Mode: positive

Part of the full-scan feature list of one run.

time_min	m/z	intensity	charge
14.29	636.632	1.8e1	-
14.31	100.510	7.5e1	-
14.31	578.191	3.6e1	-
14.31	599.404	1.8e1	-
14.32	527.239	2.1e1	-
14.32	549.492	8.8e0	-
14.32	466.441	4.1e1	-
14.32	492.456	3.1e1	-
14.32	137.965	2.7e1	-
14.33	355.274	2.6e1	-
14.34	480.461	2.9e1	-
14.34	100.010	2.2e1	-
14.35	506.261	5.4e1	-
14.35	117.963	1.1e1	-
14.36	143.967	7.3e1	-
14.36	110.015	3.3e1	-
14.36	448.268	2.4e1	-
14.36	114.016	9.6e0	-
14.37	487.367	2.4e1	-
14.37	542.197	1.4e1	-
14.38	497.478	1.6e1	-
14.38	377.339	1.2e1	-
14.38	156.997	1.2e1	-
14.38	113.017	4.5e1	-
14.38	112.520	4.3e1	-
14.38	494.472	3.5e1	-
14.38	142.992	3.2e1	-
14.38	145.961	2.9e1	-
14.39	686.660	1.1e1	-
14.40	113.967	1.8e1	-
14.40	553.548	1.3e1	-
14.41	560.514	2.1e1	-
14.41	514.502	1.2e1	-
14.41	149.029	5.1e0	-
14.42	448.255	2.2e1	-
14.42	469.438	1.3e1	-
14.42	541.410	7.1e0	-
14.43	618.604	1.8e1	-
14.43	624.612	1.4e1	-
14.43	453.413	9.1e0	-
14.43	184.995	8.5e1	-
14.43	562.543	2.6e1	-
14.43	670.601	1.2e1	-
14.44	552.553	3.5e1	-
14.44	628.578	1.9e1	-
14.44	715.155	6.5e0	-
14.45	271.092	1.6e1	-
14.45	428.431	1.4e1	-
14.46	564.545	3.3e1	-
14.46	605.595	1.3e1	-
14.47	186.988	5.0e1	-
14.47	241.893	2.2e1	-
14.47	101.507	1.3e1	-
14.47	139.019	7.1e0	-
14.48	143.968	7.5e1	-
14.48	592.569	2.8e1	-
14.48	512.499	1.3e1	-
14.48	541.547	1.3e1	-
14.49	581.597	1.5e1	-
14.49	290.614	3.0e1	-
14.49	550.530	2.7e1	-
14.49	448.245	2.3e1	-
14.49	537.197	2.3e1	-
14.50	223.995	8.5e1	-
14.50	110.021	3.4e1	-
14.50	490.437	2.5e1	-
14.50	101.010	1.4e1	-
14.51	576.558	3.1e1	-
14.51	144.987	2.6e1	-
14.51	548.515	2.4e1	-
14.51	178.986	1.3e1	-
14.51	571.492	1.3e1	-
14.52	466.436	3.7e1	-
14.52	100.012	2.4e1	-
14.52	178.999	1.4e1	-
14.53	637.653	1.1e1	-
14.54	143.964	8.6e1	-
14.54	140.996	6.1e1	-
14.54	115.967	3.0e1	-
14.54	101.070	3.5e1	-
14.54	478.428	2.8e1	-
14.55	494.470	4.7e1	-
14.55	483.275	3.4e1	-
14.55	580.581	3.1e1	-
14.55	577.547	2.0e1	-
14.55	547.505	1.7e1	-
14.55	678.696	1.6e1	-
14.55	704.687	7.1e0	-
14.56	518.477	2.6e1	-
14.56	142.988	2.3e1	-
14.56	521.462	1.6e1	-
14.56	476.415	1.6e1	-
14.56	579.533	1.2e1	-
14.57	546.493	2.1e1	-
14.57	600.547	1.8e1	-
14.57	399.281	8.1e0	-
14.58	508.488	4.5e1	-
14.58	648.646	3.5e1	-
14.58	224.997	1.8e1	-
14.60	646.622	2.7e1	-
